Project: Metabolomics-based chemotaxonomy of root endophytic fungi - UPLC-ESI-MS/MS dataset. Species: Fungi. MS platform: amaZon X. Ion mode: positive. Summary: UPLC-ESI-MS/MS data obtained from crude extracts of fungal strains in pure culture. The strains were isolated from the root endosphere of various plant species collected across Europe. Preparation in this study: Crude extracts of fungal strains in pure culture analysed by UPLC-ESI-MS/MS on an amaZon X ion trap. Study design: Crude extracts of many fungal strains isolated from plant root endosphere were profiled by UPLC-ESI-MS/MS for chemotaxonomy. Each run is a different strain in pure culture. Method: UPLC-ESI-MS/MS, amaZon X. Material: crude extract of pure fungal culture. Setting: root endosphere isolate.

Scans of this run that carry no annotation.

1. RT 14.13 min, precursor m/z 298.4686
intense at m/z 105.116 111.145 170.960 186.990 198.116 215.053 254.117 255.053 270.276 283.115.

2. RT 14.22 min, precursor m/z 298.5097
intense at m/z 179.053 187.022 188.037 198.991 251.119 252.772 254.872 270.334 279.084 282.272.

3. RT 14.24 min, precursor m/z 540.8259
intense at m/z 284.297.
moderate at m/z 300.289.
faint at m/z 270.318 282.288 327.160 371.177 522.304 522.498 523.409 524.357.

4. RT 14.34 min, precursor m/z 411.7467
intense at m/z 393.262 394.265.
moderate at m/z 269.152.
faint at m/z 259.193 267.186 268.164 270.162 287.174 335.263 395.305.

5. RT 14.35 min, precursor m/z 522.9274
intense at m/z 270.320 298.352.
moderate at m/z 299.351.
faint at m/z 272.298 273.303 296.335 419.241 489.335 493.209 503.393.

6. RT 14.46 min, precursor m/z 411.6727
intense at m/z 393.265.
moderate at m/z 190.049 251.133 268.193 269.179 283.121 301.092 394.261.
faint at m/z 217.126 287.103.

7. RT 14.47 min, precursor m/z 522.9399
intense at m/z 298.355 360.313 477.262.
moderate at m/z 314.282 361.283 407.348 409.214 463.353 465.299 504.333.

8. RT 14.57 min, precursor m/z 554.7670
intense at m/z 298.311.
moderate at m/z 299.327 300.248.
faint at m/z 270.273 282.318 297.321 313.159 518.486 536.547 537.385.

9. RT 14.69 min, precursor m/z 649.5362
intense at m/z 491.362 509.351.
moderate at m/z 510.340 631.344 647.458.
faint at m/z 369.128 371.146 492.338 511.337 630.527.

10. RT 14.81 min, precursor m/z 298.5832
intense at m/z 186.927 219.209 235.053 241.163 252.769.
moderate at m/z 176.834 185.990 195.147 247.959 279.121.

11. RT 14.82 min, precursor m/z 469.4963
intense at m/z 270.195 300.236 339.129 399.332 426.236 434.268 451.292 467.173.
moderate at m/z 340.191 341.166.

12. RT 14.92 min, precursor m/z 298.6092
intense at m/z 112.934 186.991 200.211 226.211 279.022 280.195 281.029.
moderate at m/z 201.147 280.335 286.897.

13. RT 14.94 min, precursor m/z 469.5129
intense at m/z 283.117 300.260 328.173 337.110 339.066 385.175 420.256 427.251 433.268 451.254.

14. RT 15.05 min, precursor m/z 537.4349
intense at m/z 255.120.
moderate at m/z 197.045 213.070 256.111 401.271 425.236 455.303 477.436 491.287 497.202.

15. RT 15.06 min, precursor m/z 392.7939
intense at m/z 148.977 173.097 265.101 266.106 267.114.
moderate at m/z 268.177 279.049 307.187 321.144 373.238.

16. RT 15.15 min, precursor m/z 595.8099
intense at m/z 255.118 313.178.
moderate at m/z 271.122 314.162.
faint at m/z 213.059 256.186 272.272 315.220.

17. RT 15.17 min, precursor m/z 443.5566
intense at m/z 189.048 261.099 363.311 385.281 391.275 397.116 400.185 414.269 424.242 425.267.

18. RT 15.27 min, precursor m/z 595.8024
intense at m/z 255.167 313.165.
moderate at m/z 271.120 314.141.
faint at m/z 213.014 509.237 510.202 537.342 576.453 578.548.

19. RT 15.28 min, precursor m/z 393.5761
intense at m/z 173.098.
moderate at m/z 171.103 174.132 213.099 267.144.
faint at m/z 155.091 199.095 249.136 251.183 375.277.

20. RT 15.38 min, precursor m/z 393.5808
intense at m/z 268.159 269.161.
moderate at m/z 267.200 335.222.
faint at m/z 199.113 211.143 251.183 253.150 270.156 375.266.

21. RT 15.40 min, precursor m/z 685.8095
intense at m/z 241.241 405.231 479.084 486.366 514.256 515.365 617.607 667.335 670.251 675.961.

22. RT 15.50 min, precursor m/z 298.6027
intense at m/z 162.084 178.084 199.868 215.990 227.116 252.736 270.115.
moderate at m/z 253.028 268.334.

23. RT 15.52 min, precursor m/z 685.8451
intense at m/z 258.999 429.204 514.334 515.270 597.270 599.200 640.368 666.449 683.358.
moderate at m/z 667.619.

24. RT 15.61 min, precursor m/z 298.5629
intense at m/z 101.103 153.105 181.053 186.241 199.866 206.990 252.928 261.897 268.337 296.303.

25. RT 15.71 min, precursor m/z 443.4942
intense at m/z 261.076 271.063 315.701 382.360 385.169 398.410 399.252 412.395 425.348 427.236.

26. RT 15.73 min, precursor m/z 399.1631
intense at m/z 217.109 271.103 296.297 299.117 379.278 380.242 381.237 382.292.
moderate at m/z 355.295 362.116.

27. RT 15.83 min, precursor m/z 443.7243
intense at m/z 261.101 271.175 309.174 318.272 337.159 385.351 387.277 399.303 425.331 427.288.

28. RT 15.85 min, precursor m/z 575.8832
intense at m/z 393.197 455.337 574.338.
moderate at m/z 354.367 405.271 447.332 456.348 495.262 517.314 559.284.

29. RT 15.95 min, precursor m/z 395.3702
intense at m/z 269.160.
moderate at m/z 270.135 271.152 311.177 325.236 377.313.
faint at m/z 177.122 215.151 243.199 251.085.

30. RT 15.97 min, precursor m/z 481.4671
intense at m/z 355.201.
moderate at m/z 325.217 356.192 465.367.
faint at m/z 217.991 283.164 354.307 357.221 383.127 453.319.

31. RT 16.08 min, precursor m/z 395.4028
intense at m/z 269.191 377.256.
moderate at m/z 214.191 251.124 253.158 268.139 307.211 311.209 337.198 376.219.

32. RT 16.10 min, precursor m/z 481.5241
intense at m/z 283.190 355.190 435.350 465.309.
moderate at m/z 239.128 325.214 353.166 354.186 356.169 463.279.

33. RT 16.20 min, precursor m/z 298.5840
intense at m/z 170.991 227.148 241.236 253.241 254.303 256.118 264.053 268.116 280.187 281.053.

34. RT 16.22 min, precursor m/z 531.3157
intense at m/z 349.122 473.402.
moderate at m/z 471.258 484.381 485.300 489.226 493.427 513.326 515.192 529.309.

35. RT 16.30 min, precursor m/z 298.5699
intense at m/z 113.003 187.052 199.836 208.240 238.243 250.068 250.959 253.210 273.803 279.156.

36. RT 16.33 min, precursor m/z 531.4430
intense at m/z 349.131 473.287 485.264 529.311.
moderate at m/z 429.332 471.297 487.304 489.278 513.258 515.250.

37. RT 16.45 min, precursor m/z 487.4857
intense at m/z 305.102 429.306 445.260 446.294.
moderate at m/z 443.258 455.460 469.313 471.289 485.272 485.423.

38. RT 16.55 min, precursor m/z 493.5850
intense at m/z 381.230.
moderate at m/z 265.227 269.097 382.292 419.288 449.248 475.445 476.468.
faint at m/z 350.174 428.272.

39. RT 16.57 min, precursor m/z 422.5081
intense at m/z 134.121 336.247 337.261.
moderate at m/z 148.140 296.204 321.070 322.231 338.305.
faint at m/z 135.158 351.253.

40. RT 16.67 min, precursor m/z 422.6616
intense at m/z 336.253 337.259.
moderate at m/z 134.101.
faint at m/z 148.132 195.058 296.199 322.234 338.269 350.350 351.263.

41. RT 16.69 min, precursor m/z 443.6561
intense at m/z 261.107 385.217 399.293 427.178.
moderate at m/z 273.207 323.107 361.263 367.304 386.289 403.244.

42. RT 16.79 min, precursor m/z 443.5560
intense at m/z 261.104 399.227.
moderate at m/z 271.216 287.116 306.811 311.275 337.023 374.208 385.301 425.251.

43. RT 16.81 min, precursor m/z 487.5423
intense at m/z 305.134 429.245 445.282 485.322.
moderate at m/z 315.128 343.176 360.266 430.267 446.191 471.308.

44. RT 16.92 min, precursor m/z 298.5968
intense at m/z 132.928 219.204 250.084 256.290 281.149.
moderate at m/z 183.209 228.864 239.209 252.834 268.270.

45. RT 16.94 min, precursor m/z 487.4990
intense at m/z 305.100 445.268.
moderate at m/z 264.156 315.166 429.280 441.282 446.166 447.227 471.275 485.340.

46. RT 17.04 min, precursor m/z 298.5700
intense at m/z 187.084 221.147 243.177 252.783 254.272 256.928 270.334 272.210 277.178 280.085.

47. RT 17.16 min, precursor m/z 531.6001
intense at m/z 349.122 489.248 515.298.
moderate at m/z 371.127 411.259 473.424 486.344 487.134 512.278 513.230.

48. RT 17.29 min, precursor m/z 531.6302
intense at m/z 349.131 473.274 485.295 513.318.
moderate at m/z 411.210 487.196 489.245 491.275 514.336 515.200.

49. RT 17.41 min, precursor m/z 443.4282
intense at m/z 261.083 385.285.
moderate at m/z 253.116 263.156 293.094 337.192 397.250 402.960 425.229 427.227.

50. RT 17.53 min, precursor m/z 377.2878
intense at m/z 293.202.
moderate at m/z 183.084 195.120 197.105 227.141 251.166 253.169 283.222 297.343 307.154.

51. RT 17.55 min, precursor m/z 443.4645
intense at m/z 261.125 306.856 315.146 323.261 337.125 398.995 399.309 403.296 425.162 425.417.

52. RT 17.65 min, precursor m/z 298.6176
intense at m/z 250.827 256.835 261.178 270.259 271.055 274.803 280.959 283.959.
moderate at m/z 153.086 206.882.

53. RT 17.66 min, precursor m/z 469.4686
intense at m/z 327.175 329.203 337.113 339.164 385.217 413.303 421.293.
moderate at m/z 341.129 426.275 434.254.

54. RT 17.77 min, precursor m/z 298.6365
intense at m/z 173.991 182.990 198.897 217.154 219.241 274.896 277.053 279.084 283.116 296.772.

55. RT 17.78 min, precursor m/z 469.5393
intense at m/z 299.180 328.205 335.165 337.164 339.131 340.163 378.761 433.256 434.248 434.768.

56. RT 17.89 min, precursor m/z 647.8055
intense at m/z 385.189 441.276 442.274 591.392.
moderate at m/z 235.012 291.080 329.200 347.116 386.207 592.374.

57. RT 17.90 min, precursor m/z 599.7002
intense at m/z 580.478 581.359.
moderate at m/z 401.473 509.507 519.219 525.425 575.497 577.293 588.733 590.136.

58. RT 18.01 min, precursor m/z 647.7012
intense at m/z 441.275 591.326.
moderate at m/z 235.024 329.124 347.187 385.181 442.265 592.318.
faint at m/z 291.133 386.212.

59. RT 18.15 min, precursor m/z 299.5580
intense at m/z 185.958 186.936 201.013 218.940 237.176 283.926.
moderate at m/z 236.877 275.715 281.001 282.089.

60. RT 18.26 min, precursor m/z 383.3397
intense at m/z 283.041 283.900 284.095 301.814 303.151 303.943 327.162 336.140 364.201 365.154.

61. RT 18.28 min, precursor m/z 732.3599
intense at m/z 591.545 592.547.
faint at m/z 550.475 712.452.

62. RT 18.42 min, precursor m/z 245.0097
intense at m/z 172.997.
moderate at m/z 171.027 184.053.
faint at m/z 199.003 200.044 201.992 202.902 221.138 221.847 226.225.

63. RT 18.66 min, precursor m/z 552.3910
intense at m/z 361.875 473.290.
moderate at m/z 362.896 491.238 491.839 494.385 523.224 523.644 533.223 534.142.

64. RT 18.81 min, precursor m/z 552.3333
intense at m/z 361.895 533.111.
moderate at m/z 326.227 490.657 491.213 493.703 506.906 520.569 533.324 534.183.

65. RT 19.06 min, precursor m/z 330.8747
intense at m/z 313.225.
moderate at m/z 295.232 311.216.
faint at m/z 149.134 189.169 203.174 255.094 267.219 293.192 314.131.

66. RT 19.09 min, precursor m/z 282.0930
intense at m/z 245.199 247.231 263.156 265.211.
moderate at m/z 121.096 149.069 177.134 241.894 259.837 274.930.

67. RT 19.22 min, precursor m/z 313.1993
intense at m/z 109.040 123.117 125.066 238.961 240.176 257.197 286.742 288.835.
moderate at m/z 102.983 293.930.

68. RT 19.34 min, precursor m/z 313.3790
intense at m/z 109.069 173.107 218.022 221.147 239.160 253.913 257.233 284.738 295.271 296.193.

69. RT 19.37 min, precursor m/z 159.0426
intense at m/z 114.939 141.950.
moderate at m/z 108.044 112.865 115.073 115.979 149.993 155.896.
faint at m/z 114.084 139.022.
